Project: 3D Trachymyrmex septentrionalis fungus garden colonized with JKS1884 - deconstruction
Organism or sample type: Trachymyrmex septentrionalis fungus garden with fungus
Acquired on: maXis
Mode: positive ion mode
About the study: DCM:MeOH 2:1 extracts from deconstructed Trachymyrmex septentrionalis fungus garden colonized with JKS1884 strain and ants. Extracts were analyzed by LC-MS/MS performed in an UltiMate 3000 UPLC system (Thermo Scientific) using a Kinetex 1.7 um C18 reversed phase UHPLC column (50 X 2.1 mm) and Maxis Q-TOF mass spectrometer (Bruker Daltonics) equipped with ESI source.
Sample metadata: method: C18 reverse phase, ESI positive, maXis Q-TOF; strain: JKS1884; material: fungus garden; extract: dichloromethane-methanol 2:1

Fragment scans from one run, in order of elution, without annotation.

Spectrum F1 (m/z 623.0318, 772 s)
LOW, 0-10% at m/z 269.9350, 287.9468, 289.9410, 351.9577, 353.9529, 457.9794, 478.9843.
MID, 10-30% at m/z 331.9496, 393.9681, 413.9745, 415.9695, 455.9860, 475.9908, 541.0083.
HIGH, 30-70% at m/z 477.9869, 558.0146.
TOP, 70-100% at m/z 540.0046, 623.0300.

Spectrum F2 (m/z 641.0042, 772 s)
LOW, 0-10% at m/z 250.9830, 298.9923, 456.9198, 518.0033, 520.0101, 521.9952, 538.0033, 540.0089, 541.0043, 561.9972, 582.0183, 604.0317, 622.0148, 623.0249, 637.9742, 641.0033.
MID, 10-30% at m/z 603.0243.
TOP, 70-100% at m/z 602.0215.

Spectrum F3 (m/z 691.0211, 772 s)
LOW, 0-10% at m/z 393.9696, 455.9839, 457.9767, 541.0031, 603.0347, 638.9934, 649.9818, 650.4965, 673.9578, 675.9519.
MID, 10-30% at m/z 415.9712, 477.9836, 520.0035, 582.0204, 622.0312, 648.9911.
HIGH, 30-70% at m/z 540.0084.
TOP, 70-100% at m/z 602.0214.

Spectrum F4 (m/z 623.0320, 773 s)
LOW, 0-10% at m/z 287.9478, 289.9420, 351.9595, 353.9559, 395.9655, 457.9826, 559.0172.
MID, 10-30% at m/z 331.9539, 393.9694, 413.9753, 415.9718, 455.9872, 475.9934, 541.0073.
HIGH, 30-70% at m/z 477.9891, 558.0157.
TOP, 70-100% at m/z 540.0046, 623.0309.

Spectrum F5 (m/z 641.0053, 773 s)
LOW, 0-10% at m/z 219.1091, 320.9876, 354.0845, 393.9758, 455.9861, 517.9988, 537.9681, 540.0083, 582.0370, 583.0144, 601.8638, 601.9617, 604.0349, 622.0425, 637.9678.
MID, 10-30% at m/z 603.0315, 640.9969.
TOP, 70-100% at m/z 602.0258.

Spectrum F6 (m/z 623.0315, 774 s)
LOW, 0-10% at m/z 269.9363, 287.9475, 289.9431, 290.9263, 351.9583, 353.9546, 457.9832.
MID, 10-30% at m/z 331.9528, 393.9704, 413.9756, 415.9732, 455.9872, 475.9930, 541.0084.
HIGH, 30-70% at m/z 477.9886, 558.0162.
TOP, 70-100% at m/z 540.0053, 623.0320.

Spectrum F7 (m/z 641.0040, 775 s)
LOW, 0-10% at m/z 257.9751, 267.9450, 278.9207, 297.8364, 385.9992, 455.9879, 496.7916, 518.0124, 540.0049, 540.1519, 582.0223, 583.0406, 601.9445, 603.0289, 622.0288, 637.9728.
MID, 10-30% at m/z 641.0001.
TOP, 70-100% at m/z 602.0219.

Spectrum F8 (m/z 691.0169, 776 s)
MID, 10-30% at m/z 393.9709, 477.9824, 537.9991, 540.9987, 583.0234, 603.0295, 622.0242, 638.9971, 639.9763, 649.0002, 649.4980, 673.9984, 675.9581, 677.9608.
HIGH, 30-70% at m/z 519.9871, 582.0106.
TOP, 70-100% at m/z 540.0052, 602.0243.

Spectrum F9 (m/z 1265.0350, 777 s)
LOW, 0-10% at m/z 229.1276, 586.7891, 590.3621, 611.6948, 630.6354, 686.6442, 810.3311, 907.5780, 941.9908.
MID, 10-30% at m/z 622.0322, 623.0243, 644.9901.
TOP, 70-100% at m/z 644.0152.

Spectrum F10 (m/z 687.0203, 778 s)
LOW, 0-10% at m/z 115.9596, 393.9753, 413.9641, 415.9780, 524.1430, 673.9619, 676.9363, 677.9463.
MID, 10-30% at m/z 477.9891, 519.9996, 541.0043, 603.0193, 622.0261, 648.9808, 675.9584.
HIGH, 30-70% at m/z 539.9987, 582.0123.
TOP, 70-100% at m/z 602.0208.

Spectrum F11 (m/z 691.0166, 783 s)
LOW, 0-10% at m/z 296.9361, 457.9852, 519.9980, 541.0245, 611.9332, 639.9882, 648.9916, 649.4904, 649.9992, 655.9443.
MID, 10-30% at m/z 455.9891, 477.9844, 582.0154, 603.0152, 622.0320, 675.9517.
HIGH, 30-70% at m/z 540.0067.
TOP, 70-100% at m/z 602.0265.

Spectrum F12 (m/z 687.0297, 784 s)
LOW, 0-10% at m/z 133.9728, 319.2083, 457.9839, 561.1569, 603.0198, 639.5020, 644.0079, 650.4738, 657.9818.
MID, 10-30% at m/z 477.9883, 519.9977, 582.0250, 622.0398, 638.9949, 649.9849.
HIGH, 30-70% at m/z 540.0048, 648.9858.
TOP, 70-100% at m/z 602.0286.

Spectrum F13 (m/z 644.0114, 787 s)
LOW, 0-10% at m/z 144.0019, 188.0060, 287.9436, 326.9459, 435.9722, 538.0165, 540.0038, 542.0002, 617.9730, 619.9635, 637.9634, 639.9630.
MID, 10-30% at m/z 518.0265, 562.0168, 582.0173, 603.0413.
TOP, 70-100% at m/z 602.0237, 644.0149.

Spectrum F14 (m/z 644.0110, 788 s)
LOW, 0-10% at m/z 248.9797, 308.9366, 359.2590, 415.9746, 518.0027, 577.9643, 582.0054, 582.0368, 639.9839, 640.2693, 641.0087.
MID, 10-30% at m/z 337.2108, 393.9727, 455.9999, 561.9977, 603.0294.
TOP, 70-100% at m/z 602.0212, 644.0126.

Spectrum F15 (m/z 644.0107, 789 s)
LOW, 0-10% at m/z 185.9430, 247.9353, 287.9424, 351.9616, 393.9716, 477.9034, 520.0018, 603.0291, 617.9554, 637.9871, 639.9805.
MID, 10-30% at m/z 455.9855, 517.9923, 539.9993, 562.0065, 582.0073.
TOP, 70-100% at m/z 602.0224, 644.0107.

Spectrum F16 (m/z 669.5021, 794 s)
LOW, 0-10% at m/z 315.8377, 369.9985, 393.9849, 429.0034, 455.1250, 500.9696, 527.9359, 582.9604, 601.9317, 624.0436, 624.9720.
MID, 10-30% at m/z 540.0200, 603.0297, 623.0219, 623.0482, 641.0039.
HIGH, 30-70% at m/z 602.0222.
TOP, 70-100% at m/z 622.0271.

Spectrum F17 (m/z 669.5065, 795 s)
LOW, 0-10% at m/z 118.9909, 331.2109, 350.9578, 389.9711, 460.8964, 520.0165, 539.9968, 541.0054, 564.7704, 628.9803, 638.9738, 641.0551, 648.9827, 659.9861.
MID, 10-30% at m/z 602.0299, 623.0302.
TOP, 70-100% at m/z 622.0292.

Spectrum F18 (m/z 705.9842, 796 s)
LOW, 0-10% at m/z 191.0028, 233.0686, 234.9054, 509.9306, 539.9890, 562.0067, 582.0289, 589.0632, 645.0188, 685.9692.
MID, 10-30% at m/z 622.0292.
HIGH, 30-70% at m/z 602.0269, 705.9871.
TOP, 70-100% at m/z 644.0152.

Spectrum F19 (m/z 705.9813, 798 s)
LOW, 0-10% at m/z 462.1761, 603.0212, 619.9584, 622.0156, 645.0181, 657.9834, 678.0076.
MID, 10-30% at m/z 685.9669.
HIGH, 30-70% at m/z 602.0216, 705.9816.
TOP, 70-100% at m/z 644.0068.

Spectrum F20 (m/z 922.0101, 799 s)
LOW, 0-10% at m/z 193.0484, 210.0242, 220.8829, 269.0068, 302.0738, 305.1594, 316.8870, 544.2997, 570.3633, 622.0211, 777.5615, 801.0173.
MID, 10-30% at m/z 301.0865.
TOP, 70-100% at m/z 922.0079.

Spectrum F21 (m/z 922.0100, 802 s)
LOW, 0-10% at m/z 203.0387, 396.0375, 598.8683, 702.6153, 790.0004, 790.9103.
MID, 10-30% at m/z 622.0261.
TOP, 70-100% at m/z 922.0141.

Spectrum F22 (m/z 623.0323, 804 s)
LOW, 0-10% at m/z 287.9478, 289.9437, 351.9600, 353.9542, 395.9678, 457.9833, 478.9865.
MID, 10-30% at m/z 331.9530, 393.9701, 413.9757, 415.9726, 455.9882, 475.9944, 541.0087.
HIGH, 30-70% at m/z 477.9880, 558.0164.
TOP, 70-100% at m/z 540.0057, 623.0311.

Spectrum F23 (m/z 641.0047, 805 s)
LOW, 0-10% at m/z 209.9582, 266.9942, 477.0226, 487.0961, 538.0068, 540.0040, 581.9404, 582.0067, 641.0060.
MID, 10-30% at m/z 603.0201.
TOP, 70-100% at m/z 602.0200.

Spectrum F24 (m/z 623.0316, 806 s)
LOW, 0-10% at m/z 287.9490, 289.9433, 291.9398, 351.9602, 373.9646, 457.9829, 478.9876.
MID, 10-30% at m/z 331.9537, 393.9698, 413.9758, 415.9718, 455.9866, 475.9935, 541.0099.
HIGH, 30-70% at m/z 477.9898, 558.0163.
TOP, 70-100% at m/z 540.0062, 623.0319.

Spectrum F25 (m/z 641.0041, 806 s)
LOW, 0-10% at m/z 393.9799, 402.7894, 427.9921, 435.8867, 518.0103, 540.0109, 548.7474, 551.4466, 582.0204, 603.0843, 604.0209, 619.9386.
MID, 10-30% at m/z 603.0358, 641.0082.
TOP, 70-100% at m/z 602.0174.

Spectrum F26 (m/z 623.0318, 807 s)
LOW, 0-10% at m/z 289.9439, 291.9385, 351.9604, 353.9549, 395.9659, 457.9835, 478.9893.
MID, 10-30% at m/z 331.9522, 393.9709, 413.9761, 415.9735, 455.9872, 475.9921, 541.0076.
HIGH, 30-70% at m/z 477.9891, 558.0176.
TOP, 70-100% at m/z 540.0060, 623.0325.

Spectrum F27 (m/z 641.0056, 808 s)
LOW, 0-10% at m/z 167.9996, 230.9728, 268.9744, 331.1999, 455.9931, 517.9984, 522.7930, 538.0092, 540.0098, 562.0066, 582.0116, 604.0069, 622.0063, 622.0603, 637.9750, 640.9996.
MID, 10-30% at m/z 603.0295.
TOP, 70-100% at m/z 602.0219.

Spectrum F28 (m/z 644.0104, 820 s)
LOW, 0-10% at m/z 206.9993, 227.9870, 290.9751, 346.9846, 414.0089, 455.9905, 477.9965, 499.9755, 539.9974, 540.9937, 601.9625, 617.9744, 619.9636, 637.9852.
MID, 10-30% at m/z 582.0156, 603.0303.
HIGH, 30-70% at m/z 644.0145.
TOP, 70-100% at m/z 602.0203.

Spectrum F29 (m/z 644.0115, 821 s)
LOW, 0-10% at m/z 204.9735, 243.9695, 255.9350, 276.9838, 280.9754, 300.9775, 314.9474, 520.0039, 542.0118, 583.0157, 604.0320.
MID, 10-30% at m/z 518.0023, 582.0165, 603.0259, 637.9631, 640.9922.
TOP, 70-100% at m/z 602.0239, 644.0104.

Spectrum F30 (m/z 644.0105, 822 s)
LOW, 0-10% at m/z 290.9763, 331.9544, 354.9440, 416.8939, 455.9855, 518.0092, 538.0203, 562.0159, 584.8372, 598.9042, 603.0247, 618.0028, 620.0005, 637.9867, 639.9769.
MID, 10-30% at m/z 582.0244.
HIGH, 30-70% at m/z 602.0242.
TOP, 70-100% at m/z 644.0103.

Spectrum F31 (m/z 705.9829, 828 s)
LOW, 0-10% at m/z 147.9545, 149.0094, 335.1842, 540.0187, 601.9495, 606.6794, 622.0307, 643.8192, 646.0020, 657.9886, 679.0139.
MID, 10-30% at m/z 582.0332, 603.0395, 645.0116.
HIGH, 30-70% at m/z 602.0255.
TOP, 70-100% at m/z 644.0118, 705.9846.

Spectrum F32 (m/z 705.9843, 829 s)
LOW, 0-10% at m/z 144.0091, 306.9806, 457.9619, 499.0812, 538.0264, 559.0358, 601.8481, 603.0260, 604.9917, 646.0163, 657.9754, 686.9771.
MID, 10-30% at m/z 582.0142, 645.0135, 685.9794.
HIGH, 30-70% at m/z 602.0223, 705.9803.
TOP, 70-100% at m/z 644.0131.

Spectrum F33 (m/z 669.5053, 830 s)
LOW, 0-10% at m/z 377.1435, 379.1399, 417.1691, 451.7932, 477.9957, 580.0595, 582.0087, 603.0435, 604.0374, 624.0248, 640.9859.
MID, 10-30% at m/z 540.0108, 623.0270.
HIGH, 30-70% at m/z 602.0321.
TOP, 70-100% at m/z 622.0251.

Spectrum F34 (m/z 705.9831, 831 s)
LOW, 0-10% at m/z 309.9338, 414.7626, 455.9865, 457.1866, 461.7990, 518.0104, 622.0168, 645.6141, 665.9614, 685.9829, 686.0276, 686.9821, 694.9597.
MID, 10-30% at m/z 582.0156, 645.0179.
HIGH, 30-70% at m/z 602.0259, 705.9863.
TOP, 70-100% at m/z 644.0123.

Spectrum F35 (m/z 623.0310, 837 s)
LOW, 0-10% at m/z 287.9477, 289.9434, 351.9594, 353.9557, 373.9637, 395.9668, 457.9817.
MID, 10-30% at m/z 331.9545, 393.9705, 413.9768, 415.9724, 455.9874, 475.9939, 541.0106.
HIGH, 30-70% at m/z 477.9899, 558.0163.
TOP, 70-100% at m/z 540.0052, 623.0314.

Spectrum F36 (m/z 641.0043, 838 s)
LOW, 0-10% at m/z 207.9666, 231.1185, 320.9917, 364.0956, 477.9810, 518.0067, 519.9942, 538.0063, 540.0141, 542.0126, 558.0461, 582.0159, 583.0284, 622.0285, 637.9661.
MID, 10-30% at m/z 603.0279, 641.0049.
TOP, 70-100% at m/z 602.0273.

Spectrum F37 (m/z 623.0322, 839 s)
LOW, 0-10% at m/z 287.9470, 289.9434, 351.9601, 353.9556, 373.9648, 457.9870, 478.9875.
MID, 10-30% at m/z 331.9535, 393.9699, 413.9776, 415.9723, 455.9865, 475.9944, 541.0081.
HIGH, 30-70% at m/z 477.9894, 558.0161.
TOP, 70-100% at m/z 540.0065, 623.0320.

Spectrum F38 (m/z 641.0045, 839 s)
LOW, 0-10% at m/z 386.8882, 457.9942, 478.0035, 500.0157, 518.0106, 519.0095, 540.0090, 562.0014, 578.2280, 582.0089, 601.8959, 602.9831, 617.9671, 623.0280, 641.0092.
MID, 10-30% at m/z 603.0316, 604.0276.
TOP, 70-100% at m/z 602.0224.

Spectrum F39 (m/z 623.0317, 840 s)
LOW, 0-10% at m/z 125.9929, 289.9419, 329.9579, 351.9593, 353.9561, 395.9669, 457.9825.
MID, 10-30% at m/z 331.9532, 393.9698, 413.9762, 415.9714, 455.9867, 475.9932, 541.0076.
HIGH, 30-70% at m/z 477.9895, 558.0174.
TOP, 70-100% at m/z 540.0061, 623.0329.

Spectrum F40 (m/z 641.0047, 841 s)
LOW, 0-10% at m/z 280.1018, 290.9201, 331.2270, 351.9610, 392.9326, 457.0151, 518.0007, 540.0242, 541.0018, 562.0154, 582.0128, 597.9573, 604.0207, 620.9980, 639.0217.
MID, 10-30% at m/z 603.0272, 641.0033.
TOP, 70-100% at m/z 602.0196.
